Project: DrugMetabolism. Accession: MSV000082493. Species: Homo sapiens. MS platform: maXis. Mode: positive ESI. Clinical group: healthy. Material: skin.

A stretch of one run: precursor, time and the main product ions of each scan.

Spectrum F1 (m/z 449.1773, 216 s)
Dominant [above 70% of base peak] at m/z 449.1801.
Minor [10-30%] at m/z 429.2460, 133.0597.
Trace [below 10%] at m/z 447.2703, 447.2324, 447.1843, 433.2489, 411.2298, 333.0958, 259.1533, 241.1448, 227.1270, 171.0972, 134.0623.

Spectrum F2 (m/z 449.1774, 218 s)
Dominant [above 70% of base peak] at m/z 449.1783.
Trace [below 10%] at m/z 447.3055, 447.2404, 429.2434, 333.0947, 261.1808, 254.1067, 230.0708, 207.1028, 193.0870, 191.1024, 149.0550, 149.0271, 133.0663.

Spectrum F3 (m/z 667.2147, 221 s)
Dominant [above 70% of base peak] at m/z 353.1016.
Major [30-70%] at m/z 337.1051.
Minor [10-30%] at m/z 354.1062, 338.1099.
Trace [below 10%] at m/z 665.3741, 665.2930, 610.2582, 418.2380, 365.1348, 355.1086, 353.0676, 351.2155, 337.2035, 335.1747.

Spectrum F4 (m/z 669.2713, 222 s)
Dominant [above 70% of base peak] at m/z 669.2744.
Major [30-70%] at m/z 353.0982.
Minor [10-30%] at m/z 667.3354, 610.2575, 609.2540, 549.2331, 354.1057, 337.1053.
Trace [below 10%] at m/z 667.2877, 605.3301, 338.0974, 207.1373, 85.0594, 83.0428.

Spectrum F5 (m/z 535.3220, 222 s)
Dominant [above 70% of base peak] at m/z 535.3262, 533.3093.
Minor [10-30%] at m/z 533.3785, 518.3256, 515.2636, 477.2911, 419.2451, 337.1001, 184.0730.
Trace [below 10%] at m/z 532.3710, 532.3118, 365.1434, 301.1801, 295.1551.

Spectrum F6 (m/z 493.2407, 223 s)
Dominant [above 70% of base peak] at m/z 493.2405.
Minor [10-30%] at m/z 491.2943, 491.2529, 490.2896, 459.3156.
Trace [below 10%] at m/z 473.3526, 439.2724, 320.0834, 267.1839, 267.0497, 261.1867, 250.1298, 136.0798, 107.0819.

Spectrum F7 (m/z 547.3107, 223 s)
Dominant [above 70% of base peak] at m/z 337.1051.
Major [30-70%] at m/z 545.3442.
Minor [10-30%] at m/z 545.3061, 338.1105, 291.1559, 233.0772, 227.1231.
Trace [below 10%] at m/z 529.3043, 387.2415, 369.1907, 359.2052, 353.0956, 261.1129, 245.1340.

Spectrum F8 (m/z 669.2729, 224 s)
Dominant [above 70% of base peak] at m/z 669.2739.
Major [30-70%] at m/z 353.0999, 337.1041.
Minor [10-30%] at m/z 609.2526.
Trace [below 10%] at m/z 667.3373, 610.2508, 550.2317, 549.2297, 489.2141, 354.1059, 339.2192, 338.1103, 335.2198, 227.1416.

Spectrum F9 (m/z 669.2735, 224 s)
Dominant [above 70% of base peak] at m/z 669.2736.
Minor [10-30%] at m/z 609.2511, 353.1022, 337.1059.
Trace [below 10%] at m/z 667.3883, 667.3155, 611.2610, 610.2430, 550.2316, 549.2335, 489.2137, 354.1018, 338.1050, 227.1394.

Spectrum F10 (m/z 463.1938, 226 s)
Dominant [above 70% of base peak] at m/z 463.1938.
Trace [below 10%] at m/z 461.3191, 461.2534, 427.2873, 360.0524, 351.1779, 347.1081, 315.1964, 299.1899, 271.1397, 270.0857, 253.1425, 163.0718, 137.0570.

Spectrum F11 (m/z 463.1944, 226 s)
Dominant [above 70% of base peak] at m/z 463.1941.
Trace [below 10%] at m/z 461.2956, 461.2545, 460.3069, 442.5142, 374.0133, 347.1112, 307.1652, 233.1487, 210.1452, 181.0824, 139.0218, 137.0937, 109.0638.

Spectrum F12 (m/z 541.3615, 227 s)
Dominant [above 70% of base peak] at m/z 541.3613, 268.2628.
Minor [10-30%] at m/z 539.2773, 539.2162, 274.1090, 269.2676, 221.1565, 127.1094.
Trace [below 10%] at m/z 507.3570, 183.1020, 171.0941, 163.1114, 153.0871, 143.1016.

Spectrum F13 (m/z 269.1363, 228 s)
Dominant [above 70% of base peak] at m/z 269.1334.
Minor [10-30%] at m/z 167.0688.
Trace [below 10%] at m/z 267.1680, 259.1329, 245.0706, 237.1278, 208.1660, 187.0871, 151.1022, 149.0520, 144.0398, 121.0987, 115.0408, 98.0641.

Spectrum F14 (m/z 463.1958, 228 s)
Dominant [above 70% of base peak] at m/z 463.1938.
Trace [below 10%] at m/z 461.3262, 461.2865, 461.2293, 460.3334, 354.6841, 347.1852, 347.1085, 310.1310, 304.1165, 273.1609, 263.1281, 199.1007, 123.0780.

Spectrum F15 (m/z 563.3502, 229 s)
Dominant [above 70% of base peak] at m/z 563.3553, 561.3386.
Major [30-70%] at m/z 543.3199, 525.3034, 401.2199, 387.2369, 373.2187, 355.2139, 227.1261.
Minor [10-30%] at m/z 505.3126, 415.2327, 374.2261, 231.1212, 213.1112.

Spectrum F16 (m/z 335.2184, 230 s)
Dominant [above 70% of base peak] at m/z 335.2191.
Trace [below 10%] at m/z 333.2001, 333.1687, 317.2993, 240.1364, 233.2276, 223.0965, 217.1110, 167.1084, 149.0552, 141.0808, 137.1102, 133.0657, 123.1173.

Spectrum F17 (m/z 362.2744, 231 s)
Dominant [above 70% of base peak] at m/z 240.2299, 184.1688.
Minor [10-30%] at m/z 362.2713, 241.2347, 102.0871.
Trace [below 10%] at m/z 360.3710, 360.1508, 271.0916, 207.1003, 185.1693, 177.0868, 163.0710, 120.0975, 91.0453.

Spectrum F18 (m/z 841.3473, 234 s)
Dominant [above 70% of base peak] at m/z 841.3464.
Minor [10-30%] at m/z 781.3309.
Trace [below 10%] at m/z 839.4716, 839.4309, 837.4702, 784.3190, 783.3448, 782.3156, 722.3132, 721.3102, 553.2152, 531.3748, 481.1980, 279.1714.

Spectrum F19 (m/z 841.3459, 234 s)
Dominant [above 70% of base peak] at m/z 841.3453.
Trace [below 10%] at m/z 839.4743, 839.4178, 783.3190, 782.3289, 781.3274, 732.2408, 723.3149, 722.2988, 721.3014, 661.2728, 635.0389, 601.2690, 357.2039.

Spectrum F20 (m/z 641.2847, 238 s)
Dominant [above 70% of base peak] at m/z 641.2870.
Minor [10-30%] at m/z 639.3392, 453.1802, 227.1253.
Trace [below 10%] at m/z 639.4003, 639.3042, 638.3881, 471.1876, 454.1859, 397.1518, 337.1072, 263.0790, 245.0707, 227.0614.

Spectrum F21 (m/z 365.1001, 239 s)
Dominant [above 70% of base peak] at m/z 180.9889.
Major [30-70%] at m/z 363.1885.
Minor [10-30%] at m/z 363.2546, 358.7000, 319.1018, 311.1103, 309.1670, 270.0761, 221.1156, 209.0684, 185.1125, 153.0886, 149.0606, 105.0318.

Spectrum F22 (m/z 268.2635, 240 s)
Dominant [above 70% of base peak] at m/z 268.2627.
Trace [below 10%] at m/z 253.0620, 251.1295, 249.1612, 171.0441, 153.0519, 151.1403, 142.9916, 137.0945, 123.1160, 123.0984, 109.0627.

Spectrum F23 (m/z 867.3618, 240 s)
Dominant [above 70% of base peak] at m/z 867.3607.
Minor [10-30%] at m/z 807.3237.
Trace [below 10%] at m/z 808.3472, 703.3393, 613.3435, 603.3335, 559.3150, 529.2562, 437.1919, 382.1586, 371.3249, 365.2049, 268.1762, 193.1226.

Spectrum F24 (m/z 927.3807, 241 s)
Dominant [above 70% of base peak] at m/z 927.3821.
Trace [below 10%] at m/z 923.5506, 869.3638, 868.3674, 867.3564, 808.3456, 807.3430, 747.3244, 511.3125, 387.3580, 365.2075, 316.2901, 268.2626, 237.1214.

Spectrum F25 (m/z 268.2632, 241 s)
Dominant [above 70% of base peak] at m/z 268.2618.
Trace [below 10%] at m/z 236.0919, 223.1691, 218.0984, 215.0202, 196.0242, 179.1747, 157.1007, 153.0891, 147.0731, 141.0802, 139.1119, 125.0911, 113.0511.

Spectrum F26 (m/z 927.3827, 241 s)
Dominant [above 70% of base peak] at m/z 927.3821.
Minor [10-30%] at m/z 867.3658.
Trace [below 10%] at m/z 900.0497, 869.3549, 868.3592, 808.3513, 807.3406, 747.3204, 687.2925, 628.2932, 627.2861, 567.2528, 305.1872, 185.0930.

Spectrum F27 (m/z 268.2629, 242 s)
Dominant [above 70% of base peak] at m/z 268.2621.
Minor [10-30%] at m/z 227.0494, 207.1782.
Trace [below 10%] at m/z 249.1837, 225.0634, 223.0592, 221.0872, 179.0464, 178.1561, 175.1162, 165.1263, 149.0130, 115.0272, 81.0568.

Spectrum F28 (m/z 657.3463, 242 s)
Dominant [above 70% of base peak] at m/z 469.2442, 227.1266.
Major [30-70%] at m/z 639.3422, 415.2329, 397.2233.
Minor [10-30%] at m/z 657.3560, 655.3647, 655.3079, 654.3124, 587.3397, 470.2547, 416.2371, 398.2329, 337.1009.

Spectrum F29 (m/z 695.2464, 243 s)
Dominant [above 70% of base peak] at m/z 381.1303.
Minor [10-30%] at m/z 382.1368, 337.1036.
Trace [below 10%] at m/z 693.4549, 693.3917, 693.3660, 693.3205, 692.3726, 525.2166, 383.1282, 381.2234, 335.2194, 293.2188, 189.1227.

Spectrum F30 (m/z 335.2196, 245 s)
Dominant [above 70% of base peak] at m/z 335.2193.
Trace [below 10%] at m/z 333.2054, 317.2201, 315.2491, 311.1561, 303.1942, 298.2649, 263.0908, 195.0989, 171.1002, 152.1101, 150.0569, 149.0567, 139.1150.

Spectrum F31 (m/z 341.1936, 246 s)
Dominant [above 70% of base peak] at m/z 341.1946, 163.0719.
Major [30-70%] at m/z 339.1064.
Minor [10-30%] at m/z 339.2405, 331.1600, 125.0895, 105.0279.
Trace [below 10%] at m/z 333.1664, 325.2582, 218.9985, 191.1477, 169.1060, 137.0496, 99.0763.

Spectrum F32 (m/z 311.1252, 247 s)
Dominant [above 70% of base peak] at m/z 311.1260.
Major [30-70%] at m/z 142.9331.
Minor [10-30%] at m/z 295.2239, 293.2213, 277.2084, 275.1978, 249.2186, 159.1120, 127.0719.
Trace [below 10%] at m/z 292.1681, 211.1615, 189.1252, 139.1106, 81.0642.

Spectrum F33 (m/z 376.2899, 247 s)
Dominant [above 70% of base peak] at m/z 240.2328.
Major [30-70%] at m/z 212.2021, 149.0536.
Minor [10-30%] at m/z 359.6847, 301.1558, 259.1860, 241.2339, 163.0723, 135.0436, 133.0993.
Trace [below 10%] at m/z 307.0680, 167.0678, 164.0676, 102.0890.

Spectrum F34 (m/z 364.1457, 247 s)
Dominant [above 70% of base peak] at m/z 341.1220.
Major [30-70%] at m/z 359.1468, 324.1178, 323.1097, 310.6615, 309.2229, 219.0984, 174.0844, 139.1062, 135.1127, 133.0586, 127.1094, 107.0768, 95.0819.

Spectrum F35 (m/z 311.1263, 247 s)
Dominant [above 70% of base peak] at m/z 311.1252.
Minor [10-30%] at m/z 277.2185, 273.1847, 249.2179, 165.1358, 142.9374, 141.1269.
Trace [below 10%] at m/z 293.2126, 279.1602, 233.2337, 133.0945, 125.0998, 121.0946, 119.0788.

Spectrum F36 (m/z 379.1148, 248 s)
Dominant [above 70% of base peak] at m/z 379.1128.
Minor [10-30%] at m/z 377.1816, 212.2003.
Trace [below 10%] at m/z 346.2295, 325.1360, 290.1872, 264.0616, 250.2141, 197.1245, 182.1484, 174.0948, 116.0075, 114.0407, 95.0437.

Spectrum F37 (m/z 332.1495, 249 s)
Dominant [above 70% of base peak] at m/z 149.0567.
Minor [10-30%] at m/z 150.0601.
Trace [below 10%] at m/z 267.0550, 215.0203, 197.0113, 105.0290.

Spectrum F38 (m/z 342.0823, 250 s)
Dominant [above 70% of base peak] at m/z 283.0269, 149.0566, 105.0284.
Minor [10-30%] at m/z 342.0809, 285.0289, 284.0272, 265.0152, 238.9982, 163.0713, 150.0609.
Trace [below 10%] at m/z 340.1159, 281.0319, 200.9827, 106.0325.

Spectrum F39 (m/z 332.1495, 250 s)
Dominant [above 70% of base peak] at m/z 149.0565.
Minor [10-30%] at m/z 150.0602.
Trace [below 10%] at m/z 197.0101, 178.9996, 105.0282.

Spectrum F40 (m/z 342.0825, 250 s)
Dominant [above 70% of base peak] at m/z 283.0253, 149.0575, 105.0286.
Minor [10-30%] at m/z 342.0820, 340.1118, 284.0272, 265.0145, 239.0000, 163.0724, 150.0587.
Trace [below 10%] at m/z 281.0304, 267.0154, 212.9868, 106.0309.

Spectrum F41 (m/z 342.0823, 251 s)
Dominant [above 70% of base peak] at m/z 283.0266, 149.0562, 105.0291.
Major [30-70%] at m/z 342.0787, 163.0733.
Minor [10-30%] at m/z 340.1131, 285.0272, 265.0144, 238.9988, 212.9805.
Trace [below 10%] at m/z 284.0235, 281.0277, 182.9743, 150.0593.

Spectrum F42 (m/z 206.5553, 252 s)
Dominant [above 70% of base peak] at m/z 105.0292.
Major [30-70%] at m/z 195.0465.
Minor [10-30%] at m/z 186.0400.
Trace [below 10%] at m/z 204.0639, 198.0509, 197.0062, 194.0975, 185.0694, 180.0047, 165.0123, 160.9924, 153.9568, 150.9828, 81.0312.

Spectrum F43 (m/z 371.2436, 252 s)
Dominant [above 70% of base peak] at m/z 371.2424.
Minor [10-30%] at m/z 369.3893, 324.3270, 189.1095, 149.0566, 127.1076, 125.0898.
Trace [below 10%] at m/z 319.1045, 268.2525, 263.1969, 254.0721, 229.9349, 171.0967, 153.9913.

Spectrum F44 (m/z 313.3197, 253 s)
Dominant [above 70% of base peak] at m/z 149.0565.
Minor [10-30%] at m/z 313.3214, 268.2625.
Trace [below 10%] at m/z 279.2371, 269.2658, 150.0598, 149.0126, 105.0284.

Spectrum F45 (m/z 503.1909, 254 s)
Dominant [above 70% of base peak] at m/z 149.0565.
Minor [10-30%] at m/z 193.0848.
Trace [below 10%] at m/z 501.3202, 501.2821, 347.1986, 338.1266, 337.1349, 293.1013, 233.0769, 194.0888, 150.0599, 145.0967, 105.0279, 99.0394.

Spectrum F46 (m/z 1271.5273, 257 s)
Dominant [above 70% of base peak] at m/z 1271.5258.
Trace [below 10%] at m/z 1226.8602, 1213.5115, 1212.5100, 1211.5146, 1211.4222, 1152.5179, 1151.4911, 1091.4673, 1091.4280, 1031.4320, 857.4733, 470.3009, 469.2709.

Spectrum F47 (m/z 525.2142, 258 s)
Dominant [above 70% of base peak] at m/z 525.2079.
Minor [10-30%] at m/z 261.1135.
Trace [below 10%] at m/z 523.3304, 523.2964, 522.3363, 517.7545, 508.3786, 496.7210, 410.1371, 409.1285, 363.2204, 347.2557, 305.0985, 86.0934.

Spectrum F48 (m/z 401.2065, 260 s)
Dominant [above 70% of base peak] at m/z 401.2075.
Minor [10-30%] at m/z 345.1404.
Trace [below 10%] at m/z 399.3194, 382.7518, 377.0139, 317.1614, 289.0894, 237.0415, 236.0620, 228.1019, 214.9882, 188.9592, 172.1209, 149.0561.

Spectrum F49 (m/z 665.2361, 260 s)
Dominant [above 70% of base peak] at m/z 351.1196.
Major [30-70%] at m/z 337.1048.
Minor [10-30%] at m/z 352.1237, 338.1059.
Trace [below 10%] at m/z 663.4117, 663.3635, 662.3755, 365.1290, 353.2328, 353.1230, 351.2189, 335.2136, 165.0935, 151.1135.

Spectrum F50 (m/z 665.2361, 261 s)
Dominant [above 70% of base peak] at m/z 351.1206.
Major [30-70%] at m/z 337.1040.
Minor [10-30%] at m/z 352.1237, 338.1075.
Trace [below 10%] at m/z 663.5032, 663.4104, 663.3690, 663.3313, 662.3977, 525.1194, 505.2671, 487.3166, 353.1251, 339.1107.

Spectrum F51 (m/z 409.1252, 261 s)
Dominant [above 70% of base peak] at m/z 409.1258.
Minor [10-30%] at m/z 407.1432.
Trace [below 10%] at m/z 407.2334, 407.0389, 397.3191, 351.1119, 326.6753, 310.1666, 302.2923, 277.2135, 251.2011, 173.1444, 150.0571, 99.0354.

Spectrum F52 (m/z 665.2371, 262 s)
Dominant [above 70% of base peak] at m/z 351.1210, 337.1045.
Major [30-70%] at m/z 352.1239.
Minor [10-30%] at m/z 663.4272.
Trace [below 10%] at m/z 665.2412, 663.3778, 527.2704, 458.2295, 363.1865, 353.1259, 338.1245, 337.2354, 335.2139, 227.1350.

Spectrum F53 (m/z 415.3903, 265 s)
Dominant [above 70% of base peak] at m/z 415.3900, 296.2943.
Minor [10-30%] at m/z 297.2974.
Trace [below 10%] at m/z 413.3216, 413.2787, 413.1814, 397.2230, 299.1912, 296.2434, 275.2448, 267.0818, 215.0274, 192.1516, 125.0531.

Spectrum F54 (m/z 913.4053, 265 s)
Dominant [above 70% of base peak] at m/z 913.4014.
Minor [10-30%] at m/z 910.5779, 909.4610, 355.1875.
Trace [below 10%] at m/z 911.5361, 909.5179, 904.9258, 661.3058, 597.2618, 416.2188, 415.3940, 382.0432, 329.1057, 303.1699.

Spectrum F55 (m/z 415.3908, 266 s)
Dominant [above 70% of base peak] at m/z 415.3887, 296.2946.
Minor [10-30%] at m/z 297.2971.
Trace [below 10%] at m/z 413.2694, 381.3355, 285.0905, 277.1870, 203.1099, 149.0541, 143.0690, 132.0690, 121.0981, 120.0988, 96.0838.

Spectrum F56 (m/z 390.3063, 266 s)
Dominant [above 70% of base peak] at m/z 240.2312.
Minor [10-30%] at m/z 390.3020, 241.2373.
Trace [below 10%] at m/z 388.3198, 376.2466, 354.2463, 341.2093, 293.1310, 277.1401, 214.0867, 165.0815, 157.0471, 123.1108, 120.0980.

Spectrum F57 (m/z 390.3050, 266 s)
Dominant [above 70% of base peak] at m/z 240.2311.
Minor [10-30%] at m/z 241.2373, 212.1956, 163.0774.
Trace [below 10%] at m/z 388.2988, 359.3229, 256.0920, 241.1652, 214.0974, 209.1269, 185.1383, 139.0006, 109.0639, 102.0853.

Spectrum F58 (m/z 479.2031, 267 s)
Dominant [above 70% of base peak] at m/z 479.2059.
Minor [10-30%] at m/z 477.2813.
Trace [below 10%] at m/z 477.3621, 433.2885, 425.3063, 399.3209, 315.2405, 267.1580, 235.0800, 233.0715, 196.1366, 191.1081, 176.1387, 107.0485.

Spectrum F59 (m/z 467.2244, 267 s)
Dominant [above 70% of base peak] at m/z 467.2266.
Minor [10-30%] at m/z 465.2784, 465.2489, 454.9193, 452.2482, 451.3524, 431.2854, 429.3386, 407.2079, 349.2178, 314.1564, 233.1813, 224.1989, 128.0753.

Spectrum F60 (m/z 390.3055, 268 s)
Dominant [above 70% of base peak] at m/z 240.2348.
Major [30-70%] at m/z 241.2330.
Minor [10-30%] at m/z 390.3065, 388.1877, 379.1875, 227.1226, 212.2016.
Trace [below 10%] at m/z 371.2711, 307.1927, 301.1486, 268.2605, 165.0784, 139.0009, 102.0857.

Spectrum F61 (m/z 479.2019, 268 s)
Dominant [above 70% of base peak] at m/z 479.2037.
Major [30-70%] at m/z 477.3249, 477.2803, 461.3132, 149.0561.
Minor [10-30%] at m/z 402.7236, 362.1346, 306.1434, 261.1101, 198.0604, 195.0938, 163.0736, 162.1106, 150.0626.

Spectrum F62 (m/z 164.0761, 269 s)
Dominant [above 70% of base peak] at m/z 105.0290.
Minor [10-30%] at m/z 164.0767.
Trace [below 10%] at m/z 106.0316.

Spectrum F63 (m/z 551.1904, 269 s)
Dominant [above 70% of base peak] at m/z 149.0565.
Major [30-70%] at m/z 193.0841.
Trace [below 10%] at m/z 549.3676, 549.3398, 548.4237, 548.3659, 385.1295, 342.1034, 341.1027, 337.1035, 163.0696, 155.0923, 150.0591, 105.0291.

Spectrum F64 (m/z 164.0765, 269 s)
Dominant [above 70% of base peak] at m/z 105.0288.
Minor [10-30%] at m/z 164.0753.
Trace [below 10%] at m/z 123.0835, 113.0545, 106.0302, 77.0323.

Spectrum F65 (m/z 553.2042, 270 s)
Dominant [above 70% of base peak] at m/z 553.2032.
Minor [10-30%] at m/z 149.0561.
Trace [below 10%] at m/z 551.6470, 551.5707, 551.3849, 551.3200, 550.8159, 550.3531, 333.0933, 199.1216, 193.0835, 149.0242, 133.0833, 85.0968.

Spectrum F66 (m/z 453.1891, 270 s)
Dominant [above 70% of base peak] at m/z 453.1895.
Trace [below 10%] at m/z 451.2975, 451.2637, 451.2177, 451.1672, 347.1896, 317.1972, 205.1179, 181.1178, 163.1286, 155.0681, 145.1177, 128.0340, 109.0619.

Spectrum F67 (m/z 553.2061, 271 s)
Dominant [above 70% of base peak] at m/z 553.2053.
Minor [10-30%] at m/z 551.3229.
Trace [below 10%] at m/z 551.6537, 551.5706, 550.6417, 550.3130, 549.8143, 431.1717, 388.3050, 334.1001, 333.0944, 149.0596, 144.0747, 133.0811.

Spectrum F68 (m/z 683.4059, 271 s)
Dominant [above 70% of base peak] at m/z 683.4028.
Major [30-70%] at m/z 366.1402, 365.1357, 338.1080, 337.1038.
Minor [10-30%] at m/z 681.7432, 681.3909.
Trace [below 10%] at m/z 680.4485, 367.1418, 188.0981, 177.1055, 144.0733, 133.0816, 89.0545.

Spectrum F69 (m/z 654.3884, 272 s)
Dominant [above 70% of base peak] at m/z 654.3835.
Minor [10-30%] at m/z 652.7261, 652.3823, 652.0453, 133.0813.
Trace [below 10%] at m/z 651.4306, 353.1782, 232.1319, 221.1363, 210.1139, 177.1104, 166.0876, 144.0758, 89.0539.

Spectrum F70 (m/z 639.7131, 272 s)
Dominant [above 70% of base peak] at m/z 639.7075.
Minor [10-30%] at m/z 638.0496, 637.7123, 637.3694, 365.1383, 177.1115.
Trace [below 10%] at m/z 366.1417, 297.1670, 247.2063, 232.1296, 188.1019, 166.0872, 163.0748, 133.0851.

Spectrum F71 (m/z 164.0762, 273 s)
Dominant [above 70% of base peak] at m/z 105.0288.
Major [30-70%] at m/z 164.0763.
Minor [10-30%] at m/z 106.0323.
Trace [below 10%] at m/z 91.0491.

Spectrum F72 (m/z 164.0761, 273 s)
Dominant [above 70% of base peak] at m/z 105.0288.
Major [30-70%] at m/z 164.0765.
Trace [below 10%] at m/z 106.0321, 91.0468.

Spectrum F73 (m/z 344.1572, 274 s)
Dominant [above 70% of base peak] at m/z 163.0729.
Minor [10-30%] at m/z 164.0762, 105.0290.
Trace [below 10%] at m/z 106.0324.

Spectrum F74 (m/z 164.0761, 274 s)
Dominant [above 70% of base peak] at m/z 105.0288.
Major [30-70%] at m/z 164.0761.
Trace [below 10%] at m/z 106.0331.

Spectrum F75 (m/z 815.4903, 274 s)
Dominant [above 70% of base peak] at m/z 815.4865.
Minor [10-30%] at m/z 813.5084, 813.0031.
Trace [below 10%] at m/z 812.4784, 291.2306, 247.2083, 243.1504, 221.1373, 199.1256, 177.1092, 175.0935, 166.0888, 133.0830, 89.0551.

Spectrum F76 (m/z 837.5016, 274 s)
Dominant [above 70% of base peak] at m/z 837.4993.
Minor [10-30%] at m/z 835.5197, 835.0169.
Trace [below 10%] at m/z 834.4924, 805.4896, 292.2365, 291.2327, 265.1645, 221.1366, 219.1207, 177.1079, 166.0889, 133.0822, 89.0529.

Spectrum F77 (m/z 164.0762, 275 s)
Dominant [above 70% of base peak] at m/z 105.0289.
Major [30-70%] at m/z 164.0761.
Minor [10-30%] at m/z 106.0318.
Trace [below 10%] at m/z 91.0480.

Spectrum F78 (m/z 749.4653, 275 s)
Dominant [above 70% of base peak] at m/z 747.4691, 746.9654, 133.0829.
Major [30-70%] at m/z 746.4357, 291.2311, 221.1392, 177.1105, 89.0541.
Minor [10-30%] at m/z 309.1924, 265.1647, 247.2059, 199.1236, 155.0963, 87.0383.

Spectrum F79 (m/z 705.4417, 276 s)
Dominant [above 70% of base peak] at m/z 365.1361.
Minor [10-30%] at m/z 366.1393.
Trace [below 10%] at m/z 703.4438, 702.9425, 367.1418, 177.1102, 163.0737, 133.0827.

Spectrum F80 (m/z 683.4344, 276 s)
Dominant [above 70% of base peak] at m/z 177.1099, 133.0823.
Major [30-70%] at m/z 681.4319, 680.9307, 680.4005, 365.1341, 291.2306, 221.1380, 89.0539.
Minor [10-30%] at m/z 681.9299, 366.1385, 247.2052, 243.1491, 199.1233.

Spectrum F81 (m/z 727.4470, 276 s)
Dominant [above 70% of base peak] at m/z 725.4579, 724.9536.
Major [30-70%] at m/z 177.1100, 133.0824, 89.0542.
Minor [10-30%] at m/z 724.4254, 291.2304, 265.1641, 247.2040, 221.1366, 199.1220, 166.0871, 146.0912, 131.0671.

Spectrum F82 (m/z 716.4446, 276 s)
Dominant [above 70% of base peak] at m/z 133.0821.
Major [30-70%] at m/z 716.4413, 713.9133, 713.4099, 451.2288, 333.2154, 291.2311, 254.1433, 247.2055, 210.1152, 188.1015, 177.1103, 166.0869, 89.0540.

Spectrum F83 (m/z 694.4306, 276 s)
Dominant [above 70% of base peak] at m/z 133.0826, 89.0549.
Major [30-70%] at m/z 694.4316, 691.8965, 691.3927, 451.2285, 407.2068, 291.2317, 276.1565, 247.2048, 232.1282, 177.1097, 166.0888, 144.0736.

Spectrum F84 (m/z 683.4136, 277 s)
Dominant [above 70% of base peak] at m/z 683.4092.
Minor [10-30%] at m/z 681.4330, 680.9291.
Trace [below 10%] at m/z 680.3998, 672.4114, 366.1388, 365.1346, 291.2321, 247.2060, 221.1373, 199.1244, 177.1100, 133.0824, 89.0546.

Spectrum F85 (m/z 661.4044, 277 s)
Dominant [above 70% of base peak] at m/z 661.3962.
Trace [below 10%] at m/z 659.4134, 658.9153, 658.3875, 291.2325, 265.1648, 247.2035, 221.1370, 199.1227, 177.1109, 165.0887, 155.0978, 133.0817, 89.0545.

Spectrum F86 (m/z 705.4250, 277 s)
Dominant [above 70% of base peak] at m/z 705.4215.
Major [30-70%] at m/z 365.1363.
Minor [10-30%] at m/z 702.9413, 366.1381.
Trace [below 10%] at m/z 703.4440, 694.4292, 291.2303, 265.1642, 247.2027, 221.1375, 199.1227, 177.1107, 133.0825, 89.0535.

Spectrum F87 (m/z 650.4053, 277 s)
Dominant [above 70% of base peak] at m/z 133.0825.
Major [30-70%] at m/z 650.4041, 647.8720, 647.3681, 337.1057, 291.2313, 254.1429, 232.1300, 188.1022, 177.1094, 166.0875, 89.0552.
Minor [10-30%] at m/z 276.1560, 247.2068.

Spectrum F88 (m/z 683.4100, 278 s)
Dominant [above 70% of base peak] at m/z 683.4088.
Minor [10-30%] at m/z 680.9302.
Trace [below 10%] at m/z 681.4293, 680.3956, 366.1398, 365.1359, 291.2302, 265.1628, 247.2062, 221.1367, 177.1114, 166.0866, 133.0829, 89.0546.

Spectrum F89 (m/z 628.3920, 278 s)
Dominant [above 70% of base peak] at m/z 133.0827, 89.0542.
Major [30-70%] at m/z 628.3876, 625.8571, 625.3575, 451.2306, 291.2311, 254.1417, 247.2064, 232.1280, 188.1010, 177.1096, 166.0880.
Minor [10-30%] at m/z 626.3620.

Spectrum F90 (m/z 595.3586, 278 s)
Dominant [above 70% of base peak] at m/z 595.3557.
Trace [below 10%] at m/z 593.3785, 592.8748, 592.3477, 584.3661, 291.2314, 247.2051, 221.1394, 199.1243, 177.1103, 165.0878, 155.0951, 133.0824, 89.0542.

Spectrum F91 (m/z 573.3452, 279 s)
Dominant [above 70% of base peak] at m/z 573.3428.
Trace [below 10%] at m/z 571.3632, 570.8606, 570.3309, 291.2322, 221.1377, 199.1237, 177.1099, 165.0878, 155.0965, 144.0735, 133.0825, 121.0604, 89.0544.
